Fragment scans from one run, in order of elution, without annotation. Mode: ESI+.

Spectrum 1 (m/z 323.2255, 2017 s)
m/z 305.351 [100%] | 223.202 [13%] | 265.318 [12%] | 277.284 [10%] | 287.329 [9%] | 123.150 [8%] | 306.263 [8%] | 137.176 [8%] | 263.265 [7%] | 239.244 [6%] | 97.117 [6%] | 169.194 [5%] | 225.218 [5%] | 111.152 [4%] | 253.288 [4%].

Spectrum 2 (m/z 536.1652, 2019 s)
m/z 299.061 [100%] | 149.044 [64%] | 281.051 [61%] | 344.975 [34%] | 415.035 [19%] | 167.055 [19%] | 359.028 [13%] | 221.084 [11%] | 225.042 [9%] | 223.063 [8%] | 326.965 [7%] | 341.017 [7%] | 239.094 [7%].

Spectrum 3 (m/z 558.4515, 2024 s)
m/z 541.413 [100%] | 540.423 [80%] | 523.379 [67%] | 500.491 [17%] | 497.435 [15%] | 498.413 [15%] | 499.485 [11%] | 502.445 [9%] | 549.856 [9%] | 514.684 [8%] | 505.472 [8%] | 515.562 [7%] | 485.351 [6%] | 482.504 [5%] | 464.477 [5%] | 414.362 [5%] | 527.574 [5%] | 526.483 [5%] | 431.366 [5%] | 513.700 [4%] | 311.078 [4%] | 415.397 [4%].

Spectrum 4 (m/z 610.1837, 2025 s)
m/z 355.069 [100%] | 285.009 [27%] | 221.084 [25%] | 299.061 [21%] | 149.045 [16%] | 239.094 [15%] | 281.051 [11%] | 415.036 [11%] | 400.984 [11%] | 418.994 [7%] | 344.976 [5%] | 167.055 [5%].

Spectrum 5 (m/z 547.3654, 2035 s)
m/z 529.505 [100%] | 530.441 [51%] | 515.598 [27%] | 487.433 [22%] | 489.487 [13%] | 528.679 [12%] | 503.380 [9%] | 511.558 [8%] | 445.314 [8%] | 459.499 [6%] | 513.446 [6%] | 512.469 [6%] | 387.342 [5%] | 473.272 [5%] | 488.509 [5%] | 417.306 [5%] | 357.252 [5%] | 501.232 [5%] | 538.323 [5%] | 514.555 [4%] | 309.292 [4%] | 484.469 [4%].

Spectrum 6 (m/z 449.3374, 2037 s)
m/z 431.399 [100%] | 391.372 [31%] | 393.245 [28%] | 389.428 [18%] | 432.319 [11%] | 413.465 [10%] | 417.390 [6%] | 403.381 [5%] | 375.427 [5%] | 407.478 [4%].

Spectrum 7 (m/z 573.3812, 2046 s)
m/z 555.491 [100%] | 556.454 [29%] | 554.563 [29%] | 287.304 [27%] | 515.498 [26%] | 513.455 [22%] | 517.490 [12%] | 441.369 [11%] | 541.382 [11%] | 529.643 [11%] | 499.466 [10%] | 270.318 [9%] | 487.655 [9%] | 485.478 [8%] | 313.115 [7%] | 443.332 [7%] | 291.049 [7%] | 335.311 [6%] | 311.284 [6%] | 516.579 [6%] | 415.171 [6%] | 488.387 [6%].

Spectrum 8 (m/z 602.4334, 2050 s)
m/z 584.450 [100%] | 585.618 [68%] | 515.516 [48%] | 546.495 [25%] | 593.891 [23%] | 543.416 [16%] | 544.592 [15%] | 567.470 [14%] | 526.499 [13%] | 542.548 [13%] | 539.569 [13%] | 570.525 [13%] | 490.488 [12%] | 517.226 [8%] | 514.786 [8%] | 545.493 [7%] | 558.455 [7%] | 486.333 [7%] | 513.527 [6%] | 566.562 [6%] | 541.579 [6%] | 390.355 [6%].

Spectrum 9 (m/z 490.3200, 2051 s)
m/z 378.190 [100%] | 434.252 [52%] | 377.187 [37%] | 490.315 [12%] | 433.248 [8%] | 322.127 [8%] | 252.166 [6%] | 321.124 [5%] | 234.156 [5%] | 253.169 [4%] | 251.164 [4%].

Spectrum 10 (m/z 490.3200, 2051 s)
m/z 434.358 [100%] | 473.468 [37%] | 433.377 [22%] | 378.272 [7%] | 472.558 [7%].

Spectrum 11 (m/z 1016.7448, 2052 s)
m/z 227.204 [100%] | 999.834 [16%] | 359.372 [11%] | 271.240 [6%] | 255.308 [4%].

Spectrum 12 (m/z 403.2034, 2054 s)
m/z 347.243 [100%] | 385.375 [15%] | 329.324 [6%].

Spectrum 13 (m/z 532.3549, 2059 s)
m/z 514.398 [100%] | 515.388 [97%] | 476.387 [75%] | 475.303 [33%] | 472.361 [23%] | 497.398 [19%] | 447.334 [14%] | 474.428 [13%] | 496.527 [12%] | 500.428 [11%] | 473.372 [10%] | 419.284 [8%] | 488.790 [8%] | 486.565 [6%] | 487.676 [6%] | 420.311 [6%] | 491.465 [6%] | 308.331 [6%] | 444.333 [5%] | 494.206 [5%] | 523.436 [5%] | 469.537 [5%].

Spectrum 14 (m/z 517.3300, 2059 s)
m/z 405.208 [100%] | 461.271 [97%] | 404.206 [59%] | 517.334 [28%] | 460.268 [25%] | 227.200 [15%] | 403.202 [8%] | 348.143 [8%] | 349.146 [8%].

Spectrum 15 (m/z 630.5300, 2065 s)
m/z 518.487 [100%] | 519.475 [34%] | 476.484 [14%] | 475.459 [8%].

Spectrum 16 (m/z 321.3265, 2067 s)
m/z 321.326 [100%] | 303.261 [21%] | 265.027 [17%] | 304.273 [2%] | 191.166 [2%] | 225.246 [2%] | 151.067 [2%] | 279.204 [2%] | 123.116 [2%] | 149.077 [2%] | 239.166 [2%] | 193.218 [1%] | 223.250 [1%] | 177.094 [1%] | 285.302 [1%] | 219.145 [1%] | 261.157 [1%] | 209.119 [1%] | 195.103 [1%] | 137.078 [1%] | 222.189 [1%] | 181.136 [1%].

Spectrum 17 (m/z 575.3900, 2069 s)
m/z 557.537 [100%] | 516.378 [71%] | 517.458 [24%] | 515.356 [22%] | 463.507 [15%] | 556.685 [15%] | 530.373 [14%] | 558.428 [12%] | 487.528 [10%] | 501.540 [10%] | 513.428 [9%] | 539.504 [9%] | 488.436 [9%] | 493.456 [8%] | 499.466 [8%] | 518.239 [7%] | 519.426 [7%] | 512.109 [6%] | 529.426 [6%] | 490.291 [5%] | 531.506 [5%] | 457.391 [4%].

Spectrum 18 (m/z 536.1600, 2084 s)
m/z 299.061 [100%] | 281.050 [62%] | 149.044 [57%] | 415.035 [34%] | 344.975 [26%] | 167.055 [17%] | 359.027 [15%] | 104.107 [14%] | 221.083 [11%] | 223.063 [10%] | 341.017 [8%] | 239.094 [7%] | 326.965 [6%] | 240.099 [6%] | 225.042 [5%] | 184.073 [5%].

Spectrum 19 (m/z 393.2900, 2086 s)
m/z 281.195 [100%] | 375.405 [81%] | 149.065 [60%] | 280.191 [59%] | 335.378 [51%] | 150.059 [45%] | 151.027 [32%] | 113.075 [24%] | 279.229 [19%] | 262.246 [18%] | 263.198 [13%] | 376.335 [12%] | 167.041 [11%] | 168.021 [11%] | 351.431 [9%] | 169.105 [8%] | 337.417 [7%] | 333.279 [7%] | 136.181 [6%] | 109.093 [6%] | 261.090 [5%] | 165.184 [4%].

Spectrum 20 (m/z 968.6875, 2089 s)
m/z 227.136 [100%] | 951.744 [18%] | 594.230 [13%] | 531.381 [5%] | 487.416 [4%].

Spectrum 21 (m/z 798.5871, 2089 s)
m/z 207.997 [100%] | 184.072 [86%] | 591.535 [31%] | 120.965 [14%] | 162.956 [9%] | 106.895 [8%] | 590.066 [7%] | 647.582 [7%] | 374.029 [7%] | 229.766 [7%] | 614.393 [7%] | 613.514 [6%] | 245.026 [6%] | 130.886 [6%] | 395.147 [5%] | 121.923 [5%] | 358.086 [5%] | 513.243 [5%] | 365.970 [5%].

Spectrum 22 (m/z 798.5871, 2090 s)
m/z 739.678 [100%] | 780.781 [86%] | 591.704 [69%] | 613.595 [55%] | 711.608 [43%] | 207.975 [41%] | 184.084 [34%] | 657.777 [27%] | 781.591 [23%] | 738.756 [22%] | 740.682 [21%] | 763.573 [21%] | 713.441 [17%] | 755.659 [16%] | 627.499 [14%] | 754.786 [11%] | 700.668 [11%] | 631.732 [10%] | 418.185 [9%] | 675.399 [8%] | 649.699 [8%] | 663.279 [8%].

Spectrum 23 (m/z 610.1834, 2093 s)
m/z 355.069 [100%] | 285.009 [98%] | 221.083 [53%] | 149.044 [47%] | 299.061 [47%] | 239.094 [34%] | 281.050 [28%] | 400.983 [23%] | 344.975 [17%] | 418.994 [17%] | 167.055 [14%] | 266.998 [12%] | 415.035 [8%] | 225.042 [7%].

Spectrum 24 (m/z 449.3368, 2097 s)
m/z 431.514 [100%] | 389.481 [18%] | 413.497 [7%] | 432.318 [6%] | 109.133 [5%] | 373.350 [5%] | 388.477 [5%] | 305.258 [4%].

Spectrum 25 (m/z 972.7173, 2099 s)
m/z 227.228 [100%] | 955.875 [11%] | 359.310 [9%] | 271.251 [5%] | 955.249 [4%].

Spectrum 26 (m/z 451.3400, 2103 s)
m/z 433.419 [100%] | 392.350 [16%] | 391.316 [15%] | 415.408 [11%] | 393.372 [8%] | 434.412 [7%] | 377.325 [6%] | 395.341 [5%] | 405.384 [5%] | 432.409 [4%] | 151.076 [4%] | 351.397 [4%] | 363.337 [4%].

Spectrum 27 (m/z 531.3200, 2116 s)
m/z 475.328 [100%] | 419.263 [9%].

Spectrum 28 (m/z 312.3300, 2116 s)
m/z 312.326 [100%] | 312.361 [29%] | 311.315 [15%] | 312.253 [1%] | 312.220 [1%] | 312.208 [1%].

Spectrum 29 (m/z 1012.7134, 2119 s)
m/z 227.200 [100%] | 283.262 [28%] | 171.137 [28%] | 199.168 [6%] | 255.231 [6%].

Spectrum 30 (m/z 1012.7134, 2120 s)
m/z 227.185 [100%] | 283.260 [76%] | 995.893 [34%] | 255.274 [6%] | 994.682 [5%].

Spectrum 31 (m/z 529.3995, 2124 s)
m/z 473.343 [100%] | 511.455 [87%] | 512.488 [61%] | 520.895 [13%] | 455.348 [10%] | 469.179 [9%] | 510.829 [9%] | 471.467 [8%] | 493.577 [8%] | 417.290 [8%] | 484.369 [7%] | 292.252 [7%] | 341.100 [7%] | 389.719 [7%] | 497.517 [7%] | 483.439 [6%] | 501.509 [6%] | 267.207 [6%] | 453.417 [6%] | 367.326 [6%] | 444.366 [6%] | 447.521 [6%].

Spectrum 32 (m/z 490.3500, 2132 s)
m/z 473.395 [100%] | 273.125 [24%] | 455.331 [12%] | 434.378 [9%] | 329.279 [6%] | 471.884 [6%] | 324.378 [5%].

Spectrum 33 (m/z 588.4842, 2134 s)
m/z 530.430 [100%] | 529.325 [19%] | 104.107 [12%] | 418.911 [6%] | 565.020 [6%] | 572.741 [5%] | 307.030 [5%].

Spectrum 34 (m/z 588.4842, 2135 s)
m/z 570.657 [100%] | 530.489 [56%] | 579.841 [25%] | 571.578 [25%] | 529.496 [23%] | 512.437 [16%] | 556.528 [11%] | 542.584 [11%] | 528.482 [9%] | 532.462 [9%] | 553.788 [8%] | 541.391 [7%] | 430.458 [7%] | 569.295 [7%] | 543.478 [7%] | 503.395 [6%] | 527.449 [6%] | 531.301 [6%] | 500.360 [6%] | 447.502 [6%] | 270.226 [6%] | 514.917 [6%].

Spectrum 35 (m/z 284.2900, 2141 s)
m/z 266.236 [100%] | 267.222 [58%] | 248.225 [45%] | 226.173 [15%] | 249.274 [15%] | 242.256 [11%] | 210.127 [11%] | 123.059 [11%] | 200.011 [10%] | 256.259 [9%] | 156.097 [8%] | 254.189 [8%] | 187.109 [7%] | 255.235 [7%] | 138.149 [6%] | 240.015 [5%] | 163.194 [5%] | 178.167 [5%] | 143.135 [5%] | 133.115 [5%] | 243.216 [5%] | 125.127 [5%].

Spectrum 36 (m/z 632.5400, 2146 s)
m/z 520.496 [100%] | 519.520 [81%] | 477.494 [19%] | 518.536 [15%] | 476.495 [12%] | 478.507 [9%].

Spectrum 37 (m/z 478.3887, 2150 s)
m/z 460.457 [100%] | 461.343 [48%] | 365.416 [20%] | 300.344 [19%] | 459.502 [19%] | 442.514 [12%] | 392.915 [9%] | 366.389 [9%] | 418.445 [8%] | 381.263 [8%] | 420.360 [7%] | 421.513 [7%] | 436.443 [7%] | 415.367 [7%] | 441.456 [6%] | 391.287 [6%] | 349.326 [6%] | 432.441 [6%] | 419.303 [6%] | 469.703 [6%] | 446.536 [5%] | 434.416 [5%].

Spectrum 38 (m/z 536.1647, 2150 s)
m/z 299.061 [100%] | 149.044 [65%] | 281.051 [61%] | 344.975 [34%] | 415.035 [19%] | 167.055 [18%] | 359.028 [14%] | 221.084 [11%] | 223.063 [9%] | 225.042 [9%] | 326.965 [7%] | 239.094 [7%] | 104.107 [7%] | 341.017 [7%] | 417.856 [4%].

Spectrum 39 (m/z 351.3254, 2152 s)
m/z 137.132 [100%] | 351.321 [93%] | 183.137 [77%] | 123.117 [77%] | 109.101 [70%] | 141.091 [64%] | 95.085 [63%] | 333.314 [62%] | 165.127 [47%] | 97.101 [40%] | 151.148 [38%] | 179.143 [36%] | 113.060 [34%] | 111.117 [32%] | 207.174 [28%] | 165.163 [26%] | 249.220 [25%] | 151.111 [24%] | 221.189 [22%] | 179.179 [22%] | 155.106 [21%] | 193.158 [21%].

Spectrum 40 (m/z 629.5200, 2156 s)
m/z 518.475 [100%] | 476.459 [21%] | 475.426 [20%] | 517.488 [19%] | 615.612 [6%] | 363.328 [5%].

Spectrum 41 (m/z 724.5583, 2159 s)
m/z 630.527 [100%] | 518.402 [53%] | 199.168 [16%] | 227.199 [14%] | 692.474 [8%] | 171.137 [8%] | 255.230 [7%] | 337.111 [5%] | 426.207 [5%] | 251.964 [5%] | 640.831 [5%] | 257.120 [5%] | 603.344 [4%] | 156.915 [4%] | 265.173 [4%].

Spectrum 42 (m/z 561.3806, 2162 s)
m/z 543.527 [100%] | 501.409 [32%] | 503.459 [29%] | 542.523 [18%] | 502.428 [15%] | 544.389 [13%] | 525.608 [11%] | 553.278 [10%] | 505.389 [8%] | 529.606 [8%] | 485.519 [8%] | 531.665 [7%] | 487.530 [7%] | 473.507 [6%] | 447.416 [5%] | 295.203 [5%] | 516.803 [5%] | 457.526 [4%] | 433.456 [4%] | 431.356 [4%].

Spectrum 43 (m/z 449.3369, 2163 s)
m/z 431.426 [100%] | 389.419 [19%] | 393.366 [9%] | 432.377 [9%] | 391.332 [9%] | 413.473 [7%] | 375.343 [6%] | 417.425 [5%] | 392.344 [4%].

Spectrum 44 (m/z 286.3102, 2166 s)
m/z 286.314 [100%] | 268.320 [18%] | 269.254 [8%] | 177.136 [4%] | 244.212 [1%] | 250.278 [1%] | 226.172 [1%] | 169.040 [1%] | 216.223 [1%].

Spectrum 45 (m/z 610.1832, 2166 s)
m/z 355.069 [100%] | 285.009 [28%] | 221.083 [26%] | 299.061 [21%] | 149.044 [16%] | 239.094 [16%] | 281.050 [13%] | 400.983 [11%] | 415.035 [10%] | 418.994 [7%] | 344.975 [5%] | 167.055 [5%].

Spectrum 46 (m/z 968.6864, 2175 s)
m/z 227.200 [100%] | 283.262 [22%] | 171.137 [20%] | 255.231 [5%] | 199.168 [4%].

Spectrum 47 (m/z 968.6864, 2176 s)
m/z 227.182 [100%] | 283.264 [47%] | 951.740 [25%] | 950.504 [6%] | 228.086 [4%].

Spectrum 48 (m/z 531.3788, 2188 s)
m/z 377.187 [100%] | 419.196 [90%] | 433.248 [58%] | 475.258 [38%] | 363.136 [10%] | 489.310 [10%] | 321.124 [8%] | 269.092 [7%] | 227.082 [7%] | 109.101 [4%].

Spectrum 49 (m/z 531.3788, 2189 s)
m/z 475.325 [100%] | 513.451 [16%] | 419.234 [6%] | 489.445 [5%] | 514.442 [4%].

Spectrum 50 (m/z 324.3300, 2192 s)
m/z 307.330 [100%] | 289.323 [69%] | 306.359 [18%] | 240.300 [18%] | 226.244 [13%] | 268.291 [12%] | 254.306 [9%] | 184.203 [7%] | 198.205 [7%] | 111.131 [6%] | 123.056 [4%] | 170.188 [4%].

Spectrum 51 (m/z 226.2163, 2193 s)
m/z 208.216 [100%] | 166.122 [92%] | 209.254 [42%] | 150.193 [38%] | 141.137 [21%] | 168.183 [20%] | 122.146 [13%] | 194.208 [13%] | 123.151 [9%] | 153.197 [9%] | 127.112 [9%] | 180.198 [7%] | 155.096 [7%] | 142.134 [6%] | 184.098 [6%] | 138.161 [6%] | 164.160 [5%] | 198.152 [4%] | 99.131 [4%].

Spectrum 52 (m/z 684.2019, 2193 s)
m/z 359.027 [100%] | 341.017 [49%] | 149.044 [42%] | 225.042 [38%] | 285.009 [36%] | 221.083 [34%] | 355.068 [28%] | 299.061 [20%] | 239.094 [19%] | 400.983 [12%] | 281.051 [11%] | 167.055 [11%] | 418.992 [7%] | 223.063 [6%] | 324.985 [6%] | 429.088 [5%] | 266.999 [4%].

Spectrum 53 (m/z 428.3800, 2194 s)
m/z 98.984 [100%] | 208.953 [50%] | 311.293 [13%] | 309.278 [11%] | 410.397 [8%] | 398.400 [6%] | 216.232 [6%] | 372.262 [6%] | 343.128 [6%] | 318.923 [5%] | 364.391 [5%] | 372.178 [5%] | 111.044 [5%] | 296.333 [4%].

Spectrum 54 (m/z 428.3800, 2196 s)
m/z 318.963 [100%] | 341.035 [78%] | 410.403 [55%] | 411.355 [30%] | 270.244 [25%] | 372.350 [18%] | 209.027 [12%] | 269.321 [9%] | 316.293 [9%] | 382.435 [8%] | 343.130 [8%] | 368.312 [7%] | 358.952 [6%] | 315.348 [6%] | 288.183 [5%] | 398.781 [5%] | 370.353 [5%] | 298.281 [5%] | 309.325 [4%] | 366.414 [4%] | 396.445 [4%] | 392.408 [4%].

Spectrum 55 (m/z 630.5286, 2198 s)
m/z 519.491 [100%] | 518.488 [39%] | 476.490 [13%] | 477.459 [8%].

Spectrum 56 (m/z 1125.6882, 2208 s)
m/z 1108.991 [100%] | 1089.911 [49%] | 767.856 [34%] | 723.225 [28%] | 777.785 [22%] | 880.737 [20%] | 685.283 [19%] | 687.368 [19%] | 639.723 [18%] | 1069.970 [17%] | 1029.776 [17%] | 950.017 [15%] | 754.950 [14%] | 668.846 [14%] | 785.480 [13%] | 423.264 [12%] | 818.783 [11%] | 783.253 [10%] | 632.468 [10%] | 1040.603 [9%] | 705.554 [7%] | 830.306 [6%].

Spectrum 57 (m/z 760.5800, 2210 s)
m/z 183.974 [100%] | 505.163 [32%] | 280.984 [21%] | 431.171 [18%] | 282.993 [14%] | 504.202 [14%] | 575.538 [14%] | 503.235 [11%] | 282.051 [9%] | 742.546 [8%] | 429.168 [7%] | 743.481 [6%] | 430.145 [6%].

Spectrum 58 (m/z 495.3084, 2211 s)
m/z 477.408 [100%] | 448.466 [51%] | 476.430 [24%] | 439.387 [17%] | 453.316 [12%] | 463.489 [10%] | 437.490 [10%] | 435.465 [8%] | 478.429 [7%] | 451.375 [7%] | 340.373 [5%] | 459.480 [5%] | 452.326 [4%] | 449.527 [4%] | 407.410 [4%].

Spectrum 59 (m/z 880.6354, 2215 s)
m/z 227.199 [100%] | 863.698 [24%] | 487.468 [5%].

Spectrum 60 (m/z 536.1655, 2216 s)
m/z 299.061 [100%] | 281.050 [60%] | 149.044 [57%] | 415.035 [40%] | 344.975 [24%] | 167.055 [16%] | 359.027 [16%] | 221.084 [10%] | 223.063 [10%] | 341.017 [8%] | 239.094 [7%] | 326.965 [6%] | 225.042 [5%].

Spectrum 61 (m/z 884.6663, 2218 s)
m/z 227.138 [100%] | 867.761 [11%] | 359.222 [7%] | 227.755 [5%] | 509.390 [5%] | 271.293 [4%] | 797.532 [4%].

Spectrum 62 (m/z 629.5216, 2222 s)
m/z 629.520 [100%] | 517.396 [35%] | 431.335 [19%] | 475.398 [8%] | 543.460 [7%] | 461.334 [3%] | 487.398 [3%] | 614.497 [2%] | 363.274 [2%].

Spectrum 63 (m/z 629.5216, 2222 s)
m/z 517.494 [100%] | 431.428 [20%] | 543.516 [15%] | 487.510 [8%] | 475.520 [5%] | 461.429 [5%].

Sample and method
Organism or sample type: Homo sapiens
MS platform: LTQ Orbitrap Velos
Material: primary lung fibroblasts
Treatment: mock infection (control)
Time: 12 h
Method: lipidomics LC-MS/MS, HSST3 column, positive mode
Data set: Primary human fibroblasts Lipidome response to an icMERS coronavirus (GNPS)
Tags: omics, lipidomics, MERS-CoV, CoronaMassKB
